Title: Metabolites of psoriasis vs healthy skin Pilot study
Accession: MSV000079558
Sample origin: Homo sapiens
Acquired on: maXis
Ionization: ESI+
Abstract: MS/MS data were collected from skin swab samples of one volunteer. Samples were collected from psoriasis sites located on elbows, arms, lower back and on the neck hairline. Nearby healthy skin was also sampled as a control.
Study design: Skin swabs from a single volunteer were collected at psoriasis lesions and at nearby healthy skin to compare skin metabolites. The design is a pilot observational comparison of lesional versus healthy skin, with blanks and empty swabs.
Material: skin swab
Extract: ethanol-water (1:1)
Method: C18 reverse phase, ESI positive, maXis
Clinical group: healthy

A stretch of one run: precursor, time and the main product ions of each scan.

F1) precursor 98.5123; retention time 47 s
vs (above 50% of base peak): 98.5114 88.0172 | s (20-50%): 87.0045 | m (5-20%): 88.4055

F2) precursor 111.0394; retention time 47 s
vs (above 50% of base peak): 87.0055 | s (20-50%): 102.0322 99.0127 97.0267 88.0247 | m (5-20%): 100.0320 99.0324

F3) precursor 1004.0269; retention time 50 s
vs (above 50% of base peak): 943.9919 | s (20-50%): 898.0530 753.0381 540.0469 79.0255 | m (5-20%): 945.0237 891.6484 793.3936 757.0968 469.8654

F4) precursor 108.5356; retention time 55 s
vs (above 50% of base peak): 87.0028 | s (20-50%): 98.0141 96.0071 | m (5-20%): 99.0778 87.0685

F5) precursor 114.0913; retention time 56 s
vs (above 50% of base peak): 114.0923 | m (5-20%): 95.0144

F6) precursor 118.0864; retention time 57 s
vs (above 50% of base peak): 118.0856 | m (5-20%): 102.0562 100.9506

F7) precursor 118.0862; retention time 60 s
vs (above 50% of base peak): 118.0843 | m (5-20%): 100.9546 99.9504

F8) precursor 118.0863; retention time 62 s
vs (above 50% of base peak): 118.0873 | m (5-20%): 101.0205

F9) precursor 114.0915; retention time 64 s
vs (above 50% of base peak): 114.0932 | s (20-50%): 97.0638 95.2373

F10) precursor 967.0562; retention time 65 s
vs (above 50% of base peak): 922.0073 | s (20-50%): 923.0200 922.0576 520.7716 | m (5-20%): 961.9890 815.1304 738.7522 677.9821 515.0351 411.9891

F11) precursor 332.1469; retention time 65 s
vs (above 50% of base peak): 149.0598 | s (20-50%): 302.8906 277.1703 244.8846 150.0682 | m (5-20%): 270.0120 216.9248 149.9354 149.1040 105.0296

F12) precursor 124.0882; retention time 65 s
vs (above 50% of base peak): 124.0886 91.0265 | s (20-50%): 106.0058

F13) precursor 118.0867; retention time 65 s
vs (above 50% of base peak): 118.0887 | s (20-50%): 101.0525 | m (5-20%): 113.9645

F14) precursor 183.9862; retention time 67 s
vs (above 50% of base peak): 159.9681 | s (20-50%): 177.9791 162.0145 161.9664 156.1376 97.9692 | m (5-20%): 180.0191 141.9578 114.9578 105.0400

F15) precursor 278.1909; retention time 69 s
vs (above 50% of base peak): 278.1869 | s (20-50%): 260.9594 259.0553 241.1784 229.0295 216.9251 205.1065 191.1457 117.0669 80.9473

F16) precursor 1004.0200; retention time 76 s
vs (above 50% of base peak): 943.9865 | s (20-50%): 945.0350 944.9747 944.8456 912.0703 797.8672 691.6660 569.7042 566.8229 509.8289

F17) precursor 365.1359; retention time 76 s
vs (above 50% of base peak): 324.8861 317.1288 305.1022 193.0854

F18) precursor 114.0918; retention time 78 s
vs (above 50% of base peak): 114.0916 | m (5-20%): 97.0266

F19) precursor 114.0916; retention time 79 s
vs (above 50% of base peak): 114.0905 | m (5-20%): 98.0180

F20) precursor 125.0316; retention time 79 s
vs (above 50% of base peak): 125.0338 | s (20-50%): 106.9926 88.9296

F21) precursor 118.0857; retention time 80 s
vs (above 50% of base peak): 118.0844 | s (20-50%): 105.3335 100.0219 | m (5-20%): 85.0326

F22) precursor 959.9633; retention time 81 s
vs (above 50% of base peak): 959.9617 | s (20-50%): 917.2408 748.7718 658.9417 657.6768 602.7537 296.9624 204.0459 | m (5-20%): 958.0173 484.8184

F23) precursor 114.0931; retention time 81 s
vs (above 50% of base peak): 114.0915 | s (20-50%): 83.0390

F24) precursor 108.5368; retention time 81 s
vs (above 50% of base peak): 97.0286 90.9459 87.0055 | s (20-50%): 81.9412

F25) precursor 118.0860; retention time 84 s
vs (above 50% of base peak): 118.0871 | s (20-50%): 118.5319 | m (5-20%): 118.1080

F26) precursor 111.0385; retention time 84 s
vs (above 50% of base peak): 99.0107 97.0286 96.0071 87.0032 79.0165

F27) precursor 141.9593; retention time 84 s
vs (above 50% of base peak): 125.9736 125.1316 125.1027 95.0822 | s (20-50%): 125.0627

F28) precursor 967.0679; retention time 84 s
vs (above 50% of base peak): 922.9932 922.0016 | s (20-50%): 938.1601 923.0185 894.8851 779.8772 342.9165 321.9259 250.9099 195.1405

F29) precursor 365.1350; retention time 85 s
vs (above 50% of base peak): 365.1398 114.9684 | s (20-50%): 347.3127 251.0201

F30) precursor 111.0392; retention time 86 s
vs (above 50% of base peak): 99.0134 | s (20-50%): 93.0308 88.0200 87.0036 74.9751

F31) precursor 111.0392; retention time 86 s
vs (above 50% of base peak): 111.0421 106.9926 105.0134 97.9728 97.0266 88.0208 87.0028 | s (20-50%): 109.0380 98.1204 | m (5-20%): 96.0364

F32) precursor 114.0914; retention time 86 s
vs (above 50% of base peak): 114.0900 | s (20-50%): 111.0379

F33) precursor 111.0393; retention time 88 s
vs (above 50% of base peak): 99.0145 86.9980 79.0129 | s (20-50%): 99.0323

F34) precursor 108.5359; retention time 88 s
vs (above 50% of base peak): 99.0085 98.0152 96.0130 90.9450 | s (20-50%): 99.0936 99.0441 | m (5-20%): 99.1332

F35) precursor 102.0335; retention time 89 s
vs (above 50% of base peak): 97.0286 88.0227 | s (20-50%): 98.0319 84.9593 79.0155

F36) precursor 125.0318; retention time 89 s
vs (above 50% of base peak): 125.0310 107.9716 106.9927 93.0213

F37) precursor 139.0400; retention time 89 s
vs (above 50% of base peak): 121.9697 121.0296 120.9793 102.9668 97.9531 86.9832 84.9572

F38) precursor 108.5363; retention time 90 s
vs (above 50% of base peak): 98.5119 | s (20-50%): 99.0106 96.0072 87.0055

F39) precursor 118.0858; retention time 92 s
vs (above 50% of base peak): 118.0880 | s (20-50%): 107.0070 99.9564 99.0442

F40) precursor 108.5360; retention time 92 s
vs (above 50% of base peak): 98.5128 | s (20-50%): 106.5161 87.0073 | m (5-20%): 98.8385

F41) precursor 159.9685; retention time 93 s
vs (above 50% of base peak): 159.9700 | s (20-50%): 143.9999 132.9762 118.0626 113.9624 98.9710 97.9677 85.0876

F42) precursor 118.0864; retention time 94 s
vs (above 50% of base peak): 118.0826 | s (20-50%): 116.4417 99.3213

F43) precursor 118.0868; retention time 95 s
vs (above 50% of base peak): 118.0860 | s (20-50%): 92.3762 | m (5-20%): 100.6053

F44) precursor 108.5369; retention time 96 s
vs (above 50% of base peak): 98.5113 | s (20-50%): 90.9506 | m (5-20%): 86.9998 78.4309

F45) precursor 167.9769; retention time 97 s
vs (above 50% of base peak): 148.9779 141.0570 139.9730 133.1046 125.0604 116.9636 | s (20-50%): 149.9403

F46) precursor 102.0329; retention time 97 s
vs (above 50% of base peak): 88.0215 | s (20-50%): 100.0339 97.0276 92.0631 79.0156

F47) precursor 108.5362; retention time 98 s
vs (above 50% of base peak): 90.9469 87.0036 | s (20-50%): 98.0239 96.0130 95.0124

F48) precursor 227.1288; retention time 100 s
vs (above 50% of base peak): 186.0106 149.0595 105.0337 90.9753 | s (20-50%): 212.9814 181.9525 171.0592 165.0879 157.9735 127.0692

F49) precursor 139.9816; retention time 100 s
vs (above 50% of base peak): 116.9657 102.9709 97.0677 96.0772 84.9593 82.0257 | s (20-50%): 98.9492 | m (5-20%): 88.0656

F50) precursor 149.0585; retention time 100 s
vs (above 50% of base peak): 149.0564 105.0317 89.0665 | s (20-50%): 132.0012 131.9717 104.0216 | m (5-20%): 138.9424

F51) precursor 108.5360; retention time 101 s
vs (above 50% of base peak): 98.5118 | s (20-50%): 98.4889 89.5079 87.0072 86.0088 | m (5-20%): 101.3884 90.9468

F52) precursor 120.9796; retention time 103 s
vs (above 50% of base peak): 102.9680 102.0221 89.0272 88.0265 84.9575

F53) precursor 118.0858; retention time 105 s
vs (above 50% of base peak): 118.0857 | m (5-20%): 101.0605

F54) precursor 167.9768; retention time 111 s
vs (above 50% of base peak): 167.9771 99.8828 | s (20-50%): 156.0182 139.9825 138.9870 136.9415 116.9679 102.9680 89.0572 84.9593

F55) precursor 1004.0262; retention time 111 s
vs (above 50% of base peak): 945.0006 944.0185 622.8707 371.1815 | s (20-50%): 944.9859 921.5807 884.4316 590.8456 557.7158 189.0543

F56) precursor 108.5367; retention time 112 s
vs (above 50% of base peak): 98.5129 | s (20-50%): 96.0071 90.9450

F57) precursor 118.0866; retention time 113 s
vs (above 50% of base peak): 118.0853 | m (5-20%): 99.0461

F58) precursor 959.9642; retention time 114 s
vs (above 50% of base peak): 959.9720 | s (20-50%): 854.2400 837.9739 712.6885 693.0410 507.7971 440.7184 324.9431 | m (5-20%): 838.3882 833.2272

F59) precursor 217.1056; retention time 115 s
vs (above 50% of base peak): 217.1047 | s (20-50%): 192.9803 183.1031 179.0040 115.9788 97.1029 | m (5-20%): 177.8807

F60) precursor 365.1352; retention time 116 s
vs (above 50% of base peak): 365.1375 335.2038 319.1355 296.9006 218.9174 205.1234 195.0682 130.9802 125.0604 | s (20-50%): 347.3148

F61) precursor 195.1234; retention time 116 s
vs (above 50% of base peak): 168.0951 167.1094 164.0500 150.0547 126.9729 126.9483 | s (20-50%): 166.9835 | m (5-20%): 155.8593

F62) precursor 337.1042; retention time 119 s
vs (above 50% of base peak): 337.1075 | s (20-50%): 140.0694 111.0965 | m (5-20%): 319.2883 299.0866 280.8928 278.8940 268.9547 265.9604 234.9060

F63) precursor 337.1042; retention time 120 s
vs (above 50% of base peak): 337.1065 | s (20-50%): 266.8786 171.0020 | m (5-20%): 317.1745 304.0542 302.0850 234.9028 233.8863 223.9670 191.1454

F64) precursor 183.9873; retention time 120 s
vs (above 50% of base peak): 159.9676 | s (20-50%): 162.0117 160.9709 155.0685 143.9961 125.0289 123.0433 113.9632 98.9669 84.9574

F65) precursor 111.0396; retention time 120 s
vs (above 50% of base peak): 108.0170 99.0117 96.0071 93.0442 89.0383 88.0245

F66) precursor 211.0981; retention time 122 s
vs (above 50% of base peak): 149.0591 | s (20-50%): 195.1291 184.9925 175.0919 169.0837 153.0133 105.0363 | m (5-20%): 114.1215

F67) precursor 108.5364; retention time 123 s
vs (above 50% of base peak): 98.5122

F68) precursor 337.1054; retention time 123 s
vs (above 50% of base peak): 337.1082 | s (20-50%): 303.8846 233.8470 232.9268 80.9455 | m (5-20%): 258.8792 255.0075

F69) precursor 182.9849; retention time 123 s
vs (above 50% of base peak): 159.9697 131.9764 | s (20-50%): 177.9817 156.1399 141.9579 125.9871 123.0434 113.9688 101.0605 97.9680

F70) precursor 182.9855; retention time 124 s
vs (above 50% of base peak): 177.9801 159.9674 156.1599 151.0672 141.9624 131.9778 | s (20-50%): 167.1378 165.0881 142.9570 113.9624

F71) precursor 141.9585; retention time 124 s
vs (above 50% of base peak): 114.1068 114.0919 109.0070 100.0299 82.9412 82.0312 | s (20-50%): 99.9524

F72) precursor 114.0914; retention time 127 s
vs (above 50% of base peak): 114.0906 | m (5-20%): 97.0638

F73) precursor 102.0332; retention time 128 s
vs (above 50% of base peak): 88.0233 | s (20-50%): 97.0287 79.0164 | m (5-20%): 81.1065

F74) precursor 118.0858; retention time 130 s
vs (above 50% of base peak): 118.0868 | m (5-20%): 95.9273

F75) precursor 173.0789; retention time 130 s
vs (above 50% of base peak): 173.0785 | s (20-50%): 155.1058 152.0607 118.9478 95.0822 | w (below 5%): 143.0449

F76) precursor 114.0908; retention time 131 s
vs (above 50% of base peak): 114.0905 88.0265 | s (20-50%): 83.0372 | m (5-20%): 95.0454

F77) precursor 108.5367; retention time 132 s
vs (above 50% of base peak): 107.0008 96.0149 95.0124 90.9450 | s (20-50%): 87.0091

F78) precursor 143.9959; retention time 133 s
vs (above 50% of base peak): 143.9978 | s (20-50%): 127.0738 119.0259 112.0142 84.9593

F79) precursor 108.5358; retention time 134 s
vs (above 50% of base peak): 98.5119 | s (20-50%): 108.5362 100.5116 99.5294 98.0160 87.0035 86.5018 | m (5-20%): 97.5128

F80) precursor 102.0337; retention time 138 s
vs (above 50% of base peak): 99.5296 97.0282 90.5264 88.0225

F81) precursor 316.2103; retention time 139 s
vs (above 50% of base peak): 149.0593 | s (20-50%): 316.2057 265.0955 261.1550 256.2151 239.1264 211.8688 121.0645 105.0294 102.0894

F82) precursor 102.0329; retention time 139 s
vs (above 50% of base peak): 97.0284 91.0265 88.0207 79.0183 78.9034

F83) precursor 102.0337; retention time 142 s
vs (above 50% of base peak): 97.0309 88.0220 | s (20-50%): 79.0185

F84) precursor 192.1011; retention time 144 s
vs (above 50% of base peak): 192.1023 | s (20-50%): 170.0624 169.9898 167.9780 152.9839 127.0783 123.9669

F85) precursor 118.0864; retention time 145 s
vs (above 50% of base peak): 118.0855 | s (20-50%): 78.0142

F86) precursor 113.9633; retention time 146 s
vs (above 50% of base peak): 94.6466

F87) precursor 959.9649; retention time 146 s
vs (above 50% of base peak): 959.9592 | s (20-50%): 957.9853 856.2640 855.8976 813.9340 804.2195 675.8066 624.9016 614.0412 493.2148

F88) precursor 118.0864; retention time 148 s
vs (above 50% of base peak): 118.0856 | s (20-50%): 113.9666 101.0285

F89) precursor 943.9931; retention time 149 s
vs (above 50% of base peak): 943.9886 | s (20-50%): 836.5596 654.6519 281.1229 | m (5-20%): 843.7681 830.7451 807.9162 796.7668 789.9803 509.8423

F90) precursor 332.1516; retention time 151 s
vs (above 50% of base peak): 149.0590 | s (20-50%): 330.2469 316.0322 296.1989 255.8844 194.0035 177.0202 105.0338 | m (5-20%): 273.9002 148.8227

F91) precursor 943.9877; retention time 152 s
vs (above 50% of base peak): 943.9919 | s (20-50%): 817.6183 729.5201 660.3402 524.1069 499.0594 489.1127 460.8887 447.9260 267.1223

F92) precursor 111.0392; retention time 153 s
vs (above 50% of base peak): 105.0175 99.0108 98.9334 87.0038 | m (5-20%): 89.0778

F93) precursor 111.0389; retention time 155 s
vs (above 50% of base peak): 105.0155 100.0757 99.0126 98.9572 97.0296 96.0131 88.0638 88.0245 86.9999

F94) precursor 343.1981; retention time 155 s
vs (above 50% of base peak): 324.9185 313.6761 283.2770 277.1143 165.1239 165.0805 163.0778 123.1140 105.0310 86.0919

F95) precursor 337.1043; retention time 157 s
vs (above 50% of base peak): 337.1040 | s (20-50%): 331.2124 | m (5-20%): 310.9112 297.0345 294.9345 288.9564 285.0699 277.2136 267.9648 267.0576

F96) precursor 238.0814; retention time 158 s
vs (above 50% of base peak): 238.0821 207.0612 | s (20-50%): 214.9501 195.0488 163.0712

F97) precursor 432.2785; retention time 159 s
vs (above 50% of base peak): 415.2490 133.0830 89.0571 | s (20-50%): 416.2595 410.0828 409.0690 354.8651 264.0253 221.1320 177.1127

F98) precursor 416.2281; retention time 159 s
vs (above 50% of base peak): 416.2285 216.1245 | s (20-50%): 345.1140 283.1787 89.0609 | m (5-20%): 396.0941 331.0711 177.1113 160.9911 145.0467

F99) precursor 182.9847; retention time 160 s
vs (above 50% of base peak): 159.9682 | s (20-50%): 177.9842 141.9669 131.9708 125.9892 113.9624 | m (5-20%): 162.0497 156.1424 97.9708 97.0697

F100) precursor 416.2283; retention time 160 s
vs (above 50% of base peak): 416.2276 202.1079 | s (20-50%): 391.2545 330.9988 278.9738 271.0814 228.1279 216.1263 203.1126 140.0718

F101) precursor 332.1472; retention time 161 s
vs (above 50% of base peak): 149.0590 | s (20-50%): 306.8930 107.0728 99.9861 | m (5-20%): 288.9866 279.1199 267.1192 214.9239 150.0614 105.0378

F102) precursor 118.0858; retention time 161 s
vs (above 50% of base peak): 118.0859 | s (20-50%): 80.6685

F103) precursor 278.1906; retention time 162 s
vs (above 50% of base peak): 233.1224 233.0695 232.9026 191.0880 178.0796 171.1322 157.0430 149.0239 105.0685 91.0531

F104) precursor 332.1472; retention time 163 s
vs (above 50% of base peak): 149.0586 | s (20-50%): 285.1740 230.9288 150.0792 105.0461 | m (5-20%): 324.2881 315.1178 279.0204 273.0720 271.1078

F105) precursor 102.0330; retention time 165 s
vs (above 50% of base peak): 97.0297 88.0215 79.0165 | s (20-50%): 87.9257

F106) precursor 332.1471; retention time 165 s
vs (above 50% of base peak): 234.1783 205.1035 150.0635 149.0598 105.0309 | s (20-50%): 330.2360 303.1883 275.0826 175.1104 123.0499

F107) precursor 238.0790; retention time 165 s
vs (above 50% of base peak): 238.0781 223.1082 211.9383 204.9896 196.9134 180.8734 163.0762 | s (20-50%): 178.1222

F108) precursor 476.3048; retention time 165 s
vs (above 50% of base peak): 474.2485 459.2802 434.9948 260.0543 216.1438 179.1371 177.1154 173.9863 133.0916 89.0609

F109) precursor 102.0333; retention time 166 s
vs (above 50% of base peak): 97.0275 88.0244 | s (20-50%): 88.0470 87.9798 84.9593 79.0165 | m (5-20%): 90.8976

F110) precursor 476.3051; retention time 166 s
vs (above 50% of base peak): 459.2833 176.0984 133.1001 | s (20-50%): 474.2341 460.2874 414.3290 220.0603 216.1263 177.1075 159.0598

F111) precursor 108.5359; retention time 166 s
vs (above 50% of base peak): 98.5109 96.0081 | m (5-20%): 97.5090

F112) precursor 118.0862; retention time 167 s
vs (above 50% of base peak): 118.0869 | m (5-20%): 113.9603 100.0239

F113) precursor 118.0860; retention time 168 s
vs (above 50% of base peak): 118.0854 | s (20-50%): 81.4345

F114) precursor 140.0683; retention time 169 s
vs (above 50% of base peak): 140.0671 120.9814 116.9669 98.9551 | s (20-50%): 121.9674 102.9706 84.9593

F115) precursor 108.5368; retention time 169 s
vs (above 50% of base peak): 106.5222 98.5129

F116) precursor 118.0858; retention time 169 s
vs (above 50% of base peak): 118.0847 | m (5-20%): 105.5233

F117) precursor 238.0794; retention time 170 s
vs (above 50% of base peak): 238.0791 195.9411 169.0440 154.9721 | s (20-50%): 196.9608 155.9710 | m (5-20%): 89.9222

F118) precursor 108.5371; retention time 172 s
vs (above 50% of base peak): 98.0180 90.9470 89.9580 86.9999
